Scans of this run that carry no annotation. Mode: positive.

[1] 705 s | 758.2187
x=149.045 y=43
x=151.038 y=18
x=167.054 y=18
x=221.082 y=18
x=225.042 y=22
x=239.093 y=26
x=281.049 y=100
x=281.121 y=16
x=299.058 y=34
x=343.012 y=19
x=355.072 y=20
x=357.067 y=19
x=359.021 y=24
x=415.036 y=69
x=416.037 y=17
x=418.296 y=17
x=429.096 y=22
x=503.103 y=24

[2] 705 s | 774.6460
x=177.092 y=7
x=211.132 y=10
x=250.105 y=8
x=379.242 y=7
x=422.341 y=9
x=429.271 y=10
x=436.219 y=7
x=439.364 y=100
x=440.031 y=7
x=440.374 y=27
x=461.150 y=7
x=476.235 y=9
x=486.340 y=6
x=662.496 y=8
x=711.521 y=10
x=721.532 y=8
x=771.618 y=12
x=772.616 y=19

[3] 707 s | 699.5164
x=120.964 y=6
x=137.063 y=7
x=145.059 y=7
x=164.006 y=7
x=178.969 y=7
x=203.177 y=7
x=341.265 y=6
x=342.268 y=6
x=395.319 y=8
x=415.254 y=7
x=418.341 y=7
x=535.462 y=11
x=536.472 y=9
x=557.456 y=9
x=631.522 y=100
x=632.535 y=51
x=633.534 y=19
x=697.645 y=6

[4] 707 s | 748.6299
x=158.095 y=13
x=209.022 y=13
x=354.293 y=16
x=411.330 y=32
x=413.349 y=100
x=414.349 y=40
x=425.344 y=40
x=579.358 y=14
x=705.495 y=28
x=706.500 y=17
x=709.381 y=22
x=711.517 y=14
x=745.164 y=26
x=745.512 y=19
x=745.599 y=33
x=745.838 y=14
x=746.597 y=36
x=748.629 y=23

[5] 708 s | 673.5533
x=115.082 y=29
x=116.091 y=17
x=123.114 y=18
x=137.062 y=40
x=138.068 y=16
x=172.073 y=18
x=303.196 y=19
x=370.329 y=24
x=377.313 y=18
x=385.313 y=19
x=388.315 y=20
x=391.301 y=30
x=392.290 y=18
x=559.470 y=17
x=605.513 y=24
x=669.578 y=20
x=670.565 y=35
x=673.556 y=100

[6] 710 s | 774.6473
x=175.120 y=7
x=196.064 y=8
x=210.083 y=7
x=239.230 y=8
x=328.290 y=10
x=337.205 y=8
x=381.314 y=7
x=394.316 y=7
x=414.398 y=8
x=422.337 y=21
x=425.355 y=11
x=439.355 y=100
x=440.357 y=17
x=440.374 y=15
x=657.533 y=7
x=711.503 y=14
x=713.542 y=9
x=770.610 y=7

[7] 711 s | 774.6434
x=116.066 y=9
x=158.094 y=9
x=186.128 y=11
x=205.002 y=9
x=376.295 y=11
x=423.328 y=9
x=425.344 y=18
x=439.365 y=100
x=440.357 y=27
x=453.332 y=9
x=453.374 y=15
x=711.540 y=8
x=712.537 y=18
x=770.620 y=8
x=771.617 y=10
x=772.633 y=9
x=772.648 y=11
x=774.646 y=23

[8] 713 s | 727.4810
x=137.014 y=1
x=167.994 y=2
x=175.150 y=1
x=196.054 y=2
x=203.181 y=2
x=207.054 y=1
x=236.092 y=1
x=315.181 y=1
x=349.241 y=1
x=642.381 y=1
x=657.544 y=2
x=658.549 y=1
x=686.445 y=1
x=724.801 y=2
x=725.157 y=2
x=725.472 y=2
x=725.517 y=5
x=727.480 y=100

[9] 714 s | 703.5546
x=115.073 y=14
x=137.064 y=73
x=411.359 y=15
x=454.229 y=15
x=541.300 y=15
x=561.485 y=16
x=579.341 y=16
x=579.359 y=18
x=589.475 y=28
x=609.434 y=14
x=670.483 y=16
x=683.364 y=13
x=685.550 y=27
x=686.513 y=15
x=690.438 y=15
x=700.837 y=13
x=701.549 y=40
x=703.547 y=100

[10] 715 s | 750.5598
x=114.087 y=10
x=203.201 y=12
x=221.120 y=13
x=327.079 y=11
x=350.238 y=18
x=411.317 y=16
x=413.345 y=100
x=414.349 y=29
x=425.350 y=46
x=439.360 y=24
x=453.222 y=22
x=579.358 y=37
x=685.514 y=15
x=705.505 y=62
x=706.505 y=44
x=707.502 y=15
x=748.562 y=18
x=748.633 y=21

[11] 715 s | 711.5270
x=112.996 y=8
x=118.075 y=8
x=125.053 y=7
x=137.057 y=9
x=161.131 y=8
x=177.059 y=19
x=185.997 y=7
x=187.041 y=8
x=188.999 y=7
x=217.050 y=7
x=341.218 y=7
x=426.326 y=7
x=429.269 y=30
x=532.591 y=7
x=601.481 y=12
x=708.611 y=11
x=708.720 y=7
x=711.533 y=100

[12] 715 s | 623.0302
x=97.096 y=9
x=115.084 y=82
x=116.066 y=15
x=141.063 y=8
x=323.264 y=8
x=333.286 y=25
x=334.293 y=12
x=351.298 y=100
x=352.297 y=36
x=353.298 y=9
x=369.312 y=59
x=370.305 y=12
x=371.330 y=9
x=387.320 y=11
x=540.008 y=17
x=608.543 y=11
x=620.988 y=7
x=623.035 y=26

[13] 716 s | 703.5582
x=137.067 y=72
x=327.070 y=15
x=336.341 y=9
x=359.275 y=9
x=397.241 y=9
x=453.220 y=19
x=501.372 y=9
x=537.473 y=11
x=579.348 y=19
x=580.339 y=12
x=589.484 y=21
x=590.518 y=10
x=658.573 y=9
x=699.573 y=12
x=700.680 y=10
x=701.440 y=9
x=701.564 y=21
x=703.550 y=100

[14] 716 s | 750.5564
x=175.119 y=10
x=327.070 y=13
x=411.342 y=17
x=412.331 y=14
x=413.351 y=100
x=414.344 y=28
x=425.349 y=25
x=439.368 y=20
x=440.364 y=17
x=453.216 y=25
x=579.372 y=24
x=580.372 y=12
x=681.476 y=12
x=685.501 y=12
x=705.496 y=81
x=706.506 y=38
x=707.500 y=19
x=748.628 y=15

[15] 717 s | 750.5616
x=327.089 y=25
x=413.355 y=90
x=414.349 y=42
x=426.343 y=15
x=439.367 y=37
x=440.381 y=16
x=453.233 y=25
x=470.249 y=14
x=579.372 y=51
x=617.555 y=16
x=685.502 y=16
x=705.504 y=100
x=706.515 y=68
x=725.481 y=17
x=746.581 y=24
x=748.203 y=16
x=748.582 y=17
x=748.632 y=16

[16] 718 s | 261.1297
x=117.954 y=11
x=187.998 y=12
x=193.139 y=10
x=200.113 y=7
x=202.869 y=5
x=230.885 y=9
x=233.893 y=9
x=261.131 y=100

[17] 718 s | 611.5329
x=109.101 y=13
x=115.085 y=100
x=223.204 y=25
x=224.237 y=12
x=294.292 y=14
x=319.267 y=25
x=323.274 y=13
x=337.284 y=24
x=338.270 y=25
x=351.298 y=39
x=355.299 y=26
x=367.304 y=14
x=369.195 y=13
x=369.311 y=16
x=370.326 y=11
x=387.323 y=22
x=609.595 y=11
x=611.529 y=54

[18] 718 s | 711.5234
x=135.118 y=12
x=158.121 y=12
x=160.058 y=16
x=177.064 y=9
x=178.063 y=10
x=187.045 y=24
x=217.054 y=16
x=291.141 y=10
x=377.218 y=9
x=412.305 y=9
x=429.264 y=39
x=430.297 y=13
x=432.235 y=10
x=454.218 y=8
x=499.304 y=9
x=647.439 y=9
x=709.634 y=12
x=711.529 y=100

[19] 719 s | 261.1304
x=134.093 y=11
x=160.096 y=10
x=162.036 y=4
x=171.979 y=6
x=189.086 y=7
x=201.075 y=6
x=202.865 y=7
x=230.865 y=8
x=248.864 y=7
x=259.151 y=9
x=261.128 y=100

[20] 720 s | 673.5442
x=115.085 y=39
x=116.072 y=27
x=137.066 y=72
x=157.090 y=19
x=294.271 y=18
x=349.275 y=22
x=370.305 y=28
x=403.031 y=18
x=404.328 y=36
x=405.310 y=21
x=406.324 y=23
x=535.463 y=23
x=536.479 y=44
x=559.451 y=25
x=670.580 y=30
x=670.623 y=32
x=671.539 y=19
x=673.545 y=100

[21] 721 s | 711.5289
x=115.961 y=13
x=119.946 y=15
x=137.066 y=13
x=158.914 y=16
x=177.055 y=32
x=177.144 y=12
x=200.025 y=12
x=203.037 y=16
x=236.126 y=15
x=237.091 y=13
x=327.176 y=12
x=426.334 y=20
x=429.273 y=29
x=456.269 y=12
x=601.494 y=26
x=657.541 y=13
x=709.600 y=41
x=711.529 y=100

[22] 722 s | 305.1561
x=167.163 y=17
x=194.995 y=12
x=305.154 y=100

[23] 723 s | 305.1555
x=212.238 y=8
x=216.133 y=3
x=235.145 y=15
x=237.083 y=11
x=246.143 y=6
x=303.142 y=11
x=305.158 y=100

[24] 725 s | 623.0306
x=115.084 y=100
x=116.067 y=20
x=133.095 y=15
x=237.214 y=21
x=238.225 y=8
x=239.234 y=9
x=306.293 y=9
x=333.281 y=17
x=351.295 y=69
x=352.294 y=30
x=353.279 y=8
x=369.304 y=68
x=371.328 y=11
x=387.314 y=18
x=477.989 y=15
x=540.010 y=24
x=620.615 y=9
x=623.025 y=50

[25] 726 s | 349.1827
x=216.813 y=12
x=252.146 y=7
x=257.110 y=11
x=349.181 y=100

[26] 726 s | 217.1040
x=106.052 y=7
x=108.079 y=9
x=117.057 y=9
x=133.061 y=7
x=177.121 y=6
x=178.093 y=7
x=187.103 y=3
x=190.104 y=7
x=217.101 y=100

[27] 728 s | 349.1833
x=250.218 y=5
x=256.265 y=6
x=285.115 y=6
x=330.281 y=5
x=347.164 y=4
x=349.184 y=100

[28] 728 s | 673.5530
x=110.112 y=11
x=115.087 y=29
x=117.072 y=11
x=137.069 y=68
x=141.063 y=14
x=205.201 y=11
x=211.209 y=28
x=371.285 y=11
x=388.310 y=11
x=391.285 y=29
x=413.344 y=12
x=535.466 y=80
x=536.478 y=17
x=575.512 y=20
x=648.419 y=11
x=670.578 y=23
x=671.539 y=17
x=673.549 y=100

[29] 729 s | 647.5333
x=109.096 y=13
x=115.082 y=30
x=116.066 y=24
x=133.078 y=15
x=137.068 y=100
x=141.061 y=20
x=159.087 y=15
x=186.111 y=13
x=265.254 y=20
x=333.281 y=24
x=351.292 y=25
x=352.295 y=28
x=367.290 y=15
x=369.309 y=33
x=570.036 y=14
x=629.504 y=16
x=644.550 y=14
x=647.527 y=72

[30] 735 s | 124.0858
x=107.063 y=22
x=107.879 y=13
x=109.050 y=15
x=122.094 y=20
x=124.085 y=100

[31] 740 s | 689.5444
x=98.108 y=10
x=107.087 y=9
x=113.098 y=11
x=115.084 y=11
x=123.119 y=9
x=137.066 y=47
x=139.052 y=9
x=237.227 y=13
x=239.233 y=18
x=311.266 y=10
x=394.301 y=11
x=549.488 y=100
x=550.496 y=45
x=575.466 y=20
x=575.500 y=9
x=672.536 y=8
x=673.526 y=11
x=689.543 y=79

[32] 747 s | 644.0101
x=114.047 y=14
x=115.084 y=79
x=130.085 y=14
x=159.080 y=22
x=174.073 y=16
x=181.033 y=20
x=214.877 y=14
x=230.891 y=15
x=232.930 y=21
x=246.860 y=14
x=256.887 y=14
x=311.167 y=15
x=385.305 y=40
x=424.748 y=21
x=591.317 y=16
x=604.059 y=15
x=641.554 y=16
x=644.019 y=100

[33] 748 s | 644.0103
x=97.100 y=9
x=115.089 y=29
x=116.066 y=11
x=129.100 y=8
x=240.915 y=11
x=243.904 y=11
x=282.880 y=9
x=349.275 y=19
x=368.273 y=14
x=377.292 y=9
x=385.304 y=9
x=403.314 y=9
x=409.459 y=9
x=466.838 y=11
x=519.004 y=10
x=566.597 y=10
x=641.546 y=17
x=644.005 y=100

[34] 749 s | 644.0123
x=115.086 y=10
x=159.089 y=8
x=190.873 y=8
x=248.909 y=9
x=253.227 y=9
x=266.908 y=14
x=318.792 y=8
x=324.792 y=8
x=326.882 y=8
x=349.287 y=13
x=350.290 y=10
x=360.844 y=11
x=380.892 y=8
x=385.314 y=16
x=386.315 y=11
x=435.172 y=9
x=466.784 y=11
x=644.014 y=100

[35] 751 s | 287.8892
x=128.875 y=19
x=144.865 y=16
x=156.868 y=19
x=156.894 y=17
x=171.869 y=14
x=172.858 y=100
x=174.890 y=23
x=178.874 y=14
x=181.924 y=14
x=190.870 y=76
x=198.877 y=15
x=200.875 y=19
x=201.865 y=25
x=202.869 y=23
x=208.882 y=51
x=226.895 y=25
x=246.861 y=46
x=264.873 y=19

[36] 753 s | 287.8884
x=128.870 y=9
x=143.861 y=11
x=156.865 y=20
x=170.876 y=11
x=172.863 y=100
x=179.878 y=14
x=182.926 y=12
x=188.872 y=10
x=190.873 y=56
x=200.865 y=22
x=202.869 y=23
x=204.887 y=9
x=206.885 y=12
x=208.880 y=37
x=226.895 y=45
x=228.873 y=11
x=252.886 y=10
x=264.867 y=9

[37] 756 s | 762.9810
x=214.921 y=12
x=426.890 y=10
x=477.980 y=17
x=487.944 y=12
x=539.968 y=11
x=540.011 y=14
x=563.295 y=11
x=582.030 y=11
x=602.030 y=35
x=677.959 y=100
x=678.939 y=21
x=693.977 y=12
x=695.977 y=30
x=705.986 y=16
x=721.965 y=60
x=722.958 y=18
x=739.976 y=19
x=740.979 y=11

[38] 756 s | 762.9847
x=267.824 y=10
x=350.953 y=10
x=538.008 y=13
x=539.997 y=21
x=593.948 y=10
x=602.027 y=50
x=637.944 y=12
x=660.665 y=10
x=677.906 y=25
x=677.969 y=100
x=678.130 y=13
x=678.964 y=15
x=695.972 y=63
x=696.980 y=10
x=721.942 y=62
x=722.927 y=10
x=723.952 y=12
x=739.960 y=14

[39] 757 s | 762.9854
x=126.004 y=12
x=230.888 y=16
x=378.856 y=12
x=413.982 y=18
x=447.759 y=14
x=482.006 y=19
x=540.024 y=14
x=602.029 y=33
x=623.025 y=14
x=677.970 y=100
x=678.970 y=46
x=693.955 y=16
x=695.976 y=79
x=719.968 y=12
x=721.960 y=89
x=722.945 y=17
x=739.953 y=42
x=758.573 y=13

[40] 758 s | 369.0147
x=124.000 y=70
x=132.100 y=73
x=158.993 y=100
x=191.863 y=66
x=210.925 y=74
x=214.919 y=72
x=217.889 y=90
x=252.895 y=68
x=258.964 y=73
x=278.826 y=68
x=280.979 y=75
x=286.842 y=73
x=288.987 y=75
x=290.307 y=93
x=290.995 y=66
x=291.843 y=70
x=320.996 y=72
x=359.263 y=80

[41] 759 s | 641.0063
x=168.001 y=25
x=197.016 y=25
x=308.997 y=24
x=314.847 y=21
x=331.001 y=24
x=347.833 y=21
x=375.757 y=31
x=403.371 y=26
x=456.017 y=39
x=470.520 y=22
x=475.406 y=32
x=492.745 y=26
x=517.189 y=24
x=525.108 y=23
x=583.090 y=21
x=602.031 y=100
x=603.022 y=21
x=616.741 y=21

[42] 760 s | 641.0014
x=192.938 y=29
x=321.288 y=21
x=337.858 y=29
x=356.907 y=25
x=373.114 y=29
x=493.219 y=29
x=497.870 y=23
x=501.038 y=23
x=517.653 y=35
x=537.586 y=27
x=561.999 y=31
x=564.661 y=26
x=589.107 y=23
x=591.843 y=27
x=602.028 y=100
x=619.865 y=27
x=622.024 y=22
x=641.011 y=64

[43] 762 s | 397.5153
x=113.962 y=20
x=115.958 y=100
x=131.973 y=14
x=133.967 y=53
x=148.945 y=9
x=247.922 y=9
x=248.978 y=15
x=274.975 y=9
x=277.971 y=21
x=287.969 y=12
x=295.977 y=14
x=306.977 y=9
x=307.984 y=15
x=308.972 y=15
x=315.985 y=9
x=317.982 y=12
x=329.957 y=9
x=337.995 y=12

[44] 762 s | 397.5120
x=115.958 y=100
x=116.974 y=12
x=126.969 y=12
x=133.970 y=35
x=134.970 y=16
x=230.891 y=11
x=289.932 y=11
x=295.979 y=11
x=299.000 y=11
x=315.979 y=17
x=318.979 y=11
x=319.989 y=12
x=325.988 y=13
x=326.966 y=11
x=331.939 y=12
x=338.987 y=13
x=393.970 y=15
x=395.967 y=12

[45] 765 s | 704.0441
x=149.941 y=9
x=365.863 y=6
x=392.806 y=9
x=421.748 y=6
x=429.310 y=6
x=444.808 y=10
x=457.727 y=7
x=497.374 y=10
x=520.977 y=11
x=563.867 y=8
x=571.888 y=7
x=622.018 y=9
x=627.513 y=7
x=641.500 y=12
x=644.010 y=100
x=645.040 y=12
x=694.988 y=6
x=701.994 y=8

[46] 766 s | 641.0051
x=303.875 y=19
x=356.060 y=13
x=421.915 y=14
x=442.207 y=16
x=453.806 y=16
x=456.115 y=15
x=471.772 y=15
x=487.377 y=18
x=507.679 y=16
x=536.663 y=17
x=536.737 y=19
x=540.027 y=21
x=600.451 y=16
x=602.026 y=100
x=603.010 y=24
x=603.057 y=13
x=622.018 y=16
x=637.967 y=15

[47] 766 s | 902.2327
x=220.853 y=12
x=281.206 y=36
x=282.204 y=15
x=289.895 y=10
x=328.755 y=9
x=447.357 y=17
x=477.978 y=11
x=611.955 y=13
x=644.007 y=100
x=644.998 y=18
x=669.611 y=10
x=677.954 y=9
x=678.001 y=13
x=705.979 y=23
x=711.958 y=12
x=721.966 y=13
x=734.994 y=15
x=739.943 y=16

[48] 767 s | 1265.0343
x=261.110 y=6
x=419.836 y=8
x=493.955 y=5
x=551.406 y=10
x=618.787 y=5
x=622.037 y=19
x=623.036 y=8
x=644.016 y=100
x=645.010 y=39
x=705.983 y=10
x=708.624 y=6
x=729.946 y=7
x=771.935 y=6
x=823.910 y=6
x=873.992 y=7
x=874.170 y=7
x=878.814 y=7
x=900.237 y=6

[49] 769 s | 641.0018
x=167.970 y=34
x=317.862 y=24
x=320.830 y=30
x=331.221 y=36
x=348.122 y=19
x=360.245 y=21
x=367.789 y=21
x=487.678 y=19
x=510.998 y=22
x=528.442 y=20
x=549.057 y=31
x=579.641 y=32
x=588.474 y=26
x=593.970 y=24
x=602.032 y=100
x=602.073 y=34
x=603.010 y=48
x=622.033 y=38

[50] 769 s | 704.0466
x=248.900 y=11
x=269.075 y=10
x=389.809 y=10
x=469.107 y=12
x=472.077 y=15
x=472.307 y=14
x=482.743 y=10
x=497.996 y=8
x=530.647 y=10
x=566.694 y=18
x=575.964 y=11
x=582.021 y=11
x=589.997 y=10
x=622.015 y=14
x=640.044 y=10
x=644.013 y=100
x=645.013 y=11
x=663.373 y=10

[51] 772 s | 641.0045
x=247.963 y=13
x=290.894 y=16
x=332.940 y=12
x=348.001 y=13
x=348.830 y=15
x=421.831 y=13
x=459.201 y=11
x=473.269 y=23
x=529.799 y=12
x=539.151 y=16
x=551.974 y=16
x=552.817 y=19
x=562.007 y=12
x=578.319 y=19
x=588.637 y=12
x=602.023 y=100
x=603.069 y=15
x=608.513 y=13

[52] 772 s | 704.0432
x=115.966 y=13
x=256.930 y=8
x=348.953 y=11
x=438.814 y=8
x=484.721 y=21
x=503.145 y=17
x=512.711 y=12
x=517.989 y=10
x=529.770 y=11
x=577.771 y=12
x=611.926 y=11
x=622.031 y=17
x=641.017 y=12
x=644.008 y=100
x=645.036 y=28
x=652.663 y=9
x=694.977 y=9
x=701.123 y=9

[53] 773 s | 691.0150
x=359.343 y=12
x=455.900 y=13
x=455.990 y=20
x=477.985 y=15
x=519.997 y=29
x=538.006 y=12
x=540.000 y=84
x=582.025 y=22
x=602.026 y=100
x=603.035 y=19
x=622.031 y=12
x=622.083 y=12
x=648.994 y=13
x=649.490 y=13
x=649.973 y=25
x=650.983 y=17
x=658.002 y=15
x=675.951 y=32

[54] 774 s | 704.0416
x=239.844 y=11
x=255.133 y=12
x=267.137 y=23
x=365.023 y=14
x=394.036 y=11
x=552.611 y=9
x=566.651 y=10
x=582.031 y=15
x=589.171 y=17
x=602.021 y=32
x=602.065 y=10
x=621.969 y=11
x=622.024 y=9
x=637.963 y=13
x=639.971 y=16
x=644.013 y=100
x=672.893 y=10
x=686.017 y=11

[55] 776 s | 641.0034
x=266.993 y=15
x=317.786 y=13
x=321.790 y=15
x=329.726 y=16
x=332.976 y=12
x=336.796 y=14
x=341.237 y=12
x=359.325 y=12
x=371.810 y=11
x=435.947 y=15
x=456.785 y=12
x=492.012 y=14
x=543.738 y=13
x=550.742 y=13
x=602.025 y=100
x=604.030 y=21
x=622.032 y=13
x=641.009 y=78

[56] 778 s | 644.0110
x=205.945 y=9
x=226.909 y=11
x=231.988 y=9
x=248.916 y=9
x=268.987 y=8
x=280.977 y=13
x=284.961 y=8
x=331.896 y=12
x=518.006 y=14
x=519.916 y=9
x=540.018 y=13
x=561.953 y=7
x=602.023 y=63
x=602.328 y=13
x=603.036 y=9
x=637.986 y=10
x=640.963 y=9
x=644.012 y=100

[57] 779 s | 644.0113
x=157.029 y=8
x=286.938 y=7
x=393.975 y=8
x=417.934 y=8
x=460.825 y=8
x=478.993 y=7
x=479.742 y=8
x=492.920 y=9
x=498.396 y=14
x=504.818 y=8
x=553.957 y=8
x=579.999 y=12
x=582.005 y=9
x=602.016 y=34
x=602.106 y=7
x=619.972 y=8
x=630.005 y=8
x=644.009 y=100

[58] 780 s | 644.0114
x=168.002 y=12
x=205.959 y=11
x=294.037 y=9
x=307.986 y=10
x=343.176 y=9
x=355.200 y=10
x=376.966 y=9
x=391.975 y=12
x=435.988 y=10
x=436.688 y=10
x=476.821 y=12
x=501.718 y=12
x=602.023 y=34
x=603.043 y=12
x=604.037 y=9
x=622.039 y=13
x=641.006 y=18
x=644.007 y=100

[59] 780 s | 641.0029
x=300.886 y=10
x=339.986 y=13
x=435.724 y=9
x=445.771 y=8
x=472.954 y=8
x=493.934 y=8
x=506.650 y=10
x=537.993 y=9
x=544.532 y=12
x=558.889 y=11
x=562.029 y=11
x=570.353 y=10
x=582.008 y=9
x=597.459 y=8
x=602.023 y=100
x=617.962 y=9
x=622.026 y=7
x=641.008 y=11

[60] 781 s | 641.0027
x=178.886 y=10
x=288.854 y=10
x=336.950 y=13
x=393.961 y=9
x=423.140 y=7
x=455.979 y=14
x=462.694 y=8
x=516.815 y=12
x=533.877 y=8
x=539.972 y=14
x=540.012 y=7
x=582.004 y=7
x=602.019 y=100
x=603.000 y=11
x=604.054 y=9
x=631.011 y=15
x=637.980 y=14
x=641.002 y=22

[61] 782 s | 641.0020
x=302.905 y=16
x=316.172 y=16
x=354.782 y=10
x=423.034 y=10
x=430.892 y=13
x=459.130 y=21
x=489.937 y=17
x=495.983 y=22
x=519.106 y=9
x=540.010 y=13
x=582.013 y=12
x=584.029 y=12
x=602.021 y=100
x=602.988 y=15
x=603.026 y=14
x=604.019 y=11
x=614.907 y=12
x=640.996 y=23

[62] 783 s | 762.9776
x=98.060 y=16
x=270.986 y=14
x=455.988 y=16
x=498.151 y=12
x=504.681 y=11
x=540.006 y=12
x=602.027 y=34
x=675.935 y=11
x=675.975 y=19
x=677.968 y=100
x=678.960 y=13
x=695.972 y=34
x=696.984 y=11
x=705.965 y=14
x=721.966 y=52
x=722.948 y=16
x=733.025 y=11
x=739.969 y=14

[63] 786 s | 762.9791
x=465.888 y=10
x=477.985 y=13
x=520.000 y=13
x=540.003 y=15
x=602.022 y=24
x=615.947 y=11
x=622.021 y=23
x=675.969 y=17
x=677.962 y=89
x=678.955 y=18
x=695.971 y=34
x=696.052 y=12
x=705.982 y=23
x=719.961 y=10
x=721.949 y=100
x=722.055 y=12
x=722.953 y=42
x=739.963 y=36

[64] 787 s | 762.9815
x=331.948 y=12
x=333.172 y=12
x=540.005 y=32
x=567.922 y=13
x=602.016 y=49
x=622.043 y=14
x=675.961 y=18
x=677.957 y=100
x=678.973 y=23
x=693.985 y=16
x=694.964 y=14
x=695.957 y=28
x=706.973 y=13
x=721.953 y=70
x=722.964 y=33
x=723.979 y=23
x=739.888 y=11
x=739.964 y=28

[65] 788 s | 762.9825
x=140.067 y=21
x=183.974 y=13
x=223.004 y=11
x=393.975 y=11
x=395.905 y=10
x=423.886 y=13
x=435.995 y=9
x=479.011 y=9
x=540.009 y=38
x=602.024 y=100
x=622.025 y=13
x=675.970 y=13
x=677.967 y=71
x=678.970 y=23
x=695.963 y=40
x=721.963 y=62
x=739.948 y=26
x=740.964 y=11

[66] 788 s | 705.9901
x=213.041 y=10
x=241.004 y=10
x=338.116 y=9
x=406.858 y=12
x=459.350 y=9
x=489.457 y=8
x=552.676 y=8
x=582.032 y=11
x=602.048 y=15
x=605.559 y=9
x=619.983 y=13
x=625.951 y=9
x=644.017 y=100
x=644.179 y=10
x=645.013 y=23
x=660.992 y=9
x=685.966 y=9
x=705.990 y=23

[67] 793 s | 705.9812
x=234.919 y=13
x=266.903 y=14
x=311.879 y=13
x=329.958 y=11
x=436.001 y=10
x=450.686 y=12
x=499.109 y=13
x=533.882 y=13
x=537.340 y=11
x=582.064 y=14
x=602.015 y=32
x=610.672 y=15
x=622.028 y=28
x=623.048 y=11
x=644.011 y=100
x=685.972 y=10
x=686.008 y=21
x=705.985 y=73

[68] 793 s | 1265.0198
x=438.925 y=5
x=465.815 y=5
x=495.787 y=5
x=518.132 y=9
x=608.718 y=5
x=622.017 y=10
x=644.011 y=100
x=644.140 y=10
x=645.017 y=13
x=645.621 y=5
x=646.889 y=8
x=806.867 y=6
x=812.029 y=5
x=816.592 y=7
x=873.666 y=6
x=896.407 y=8
x=978.157 y=6
x=1099.191 y=5

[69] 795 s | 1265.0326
x=280.882 y=7
x=462.832 y=13
x=483.689 y=9
x=493.230 y=7
x=598.687 y=8
x=605.604 y=7
x=622.634 y=8
x=626.079 y=9
x=644.015 y=100
x=645.018 y=32
x=646.011 y=10
x=875.937 y=9
x=888.627 y=6
x=1067.060 y=13
x=1069.737 y=7
x=1096.861 y=8
x=1171.752 y=8
x=1241.609 y=8

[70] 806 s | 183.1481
x=97.945 y=18
x=97.966 y=100
x=100.930 y=18
x=102.945 y=9
x=113.962 y=41
x=115.958 y=11
x=118.939 y=17
x=119.928 y=18
x=127.086 y=17
x=127.960 y=15
x=128.983 y=17
x=136.949 y=17

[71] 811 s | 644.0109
x=260.166 y=9
x=276.095 y=7
x=310.863 y=5
x=384.105 y=16
x=477.807 y=8
x=494.745 y=9
x=582.007 y=7
x=600.387 y=8
x=602.015 y=41
x=644.006 y=100

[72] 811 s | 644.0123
x=212.009 y=9
x=316.940 y=8
x=455.980 y=8
x=495.137 y=8
x=518.003 y=11
x=520.003 y=9
x=542.003 y=9
x=558.020 y=8
x=583.923 y=7
x=597.946 y=7
x=601.158 y=9
x=602.027 y=40
x=603.010 y=21
x=637.961 y=8
x=638.986 y=9
x=639.985 y=7
x=641.499 y=9
x=644.011 y=100

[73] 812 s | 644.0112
x=290.800 y=9
x=292.807 y=9
x=330.996 y=14
x=344.940 y=11
x=393.940 y=11
x=463.830 y=9
x=476.001 y=10
x=476.748 y=10
x=477.013 y=9
x=533.940 y=10
x=562.024 y=9
x=582.024 y=11
x=602.018 y=51
x=603.030 y=25
x=604.022 y=10
x=622.026 y=10
x=637.965 y=14
x=644.013 y=100

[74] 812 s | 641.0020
x=228.860 y=9
x=250.933 y=14
x=349.000 y=18
x=408.249 y=12
x=480.741 y=10
x=487.191 y=23
x=538.004 y=16
x=540.094 y=22
x=540.738 y=10
x=558.921 y=8
x=561.131 y=12
x=582.014 y=7
x=602.026 y=100
x=604.847 y=14
x=621.991 y=14
x=622.038 y=25
x=641.002 y=54

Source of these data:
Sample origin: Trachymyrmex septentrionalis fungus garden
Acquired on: maXis
Study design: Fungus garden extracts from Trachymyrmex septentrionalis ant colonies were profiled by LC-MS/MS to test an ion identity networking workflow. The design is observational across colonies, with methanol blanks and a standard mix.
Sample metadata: material: fungus garden; method: reverse phase C18, ESI positive, maXis Q-TOF; latitude and longitude as deposited: 34.92 N, 79.35 W; extract: dichloromethane-methanol 2:1
Title: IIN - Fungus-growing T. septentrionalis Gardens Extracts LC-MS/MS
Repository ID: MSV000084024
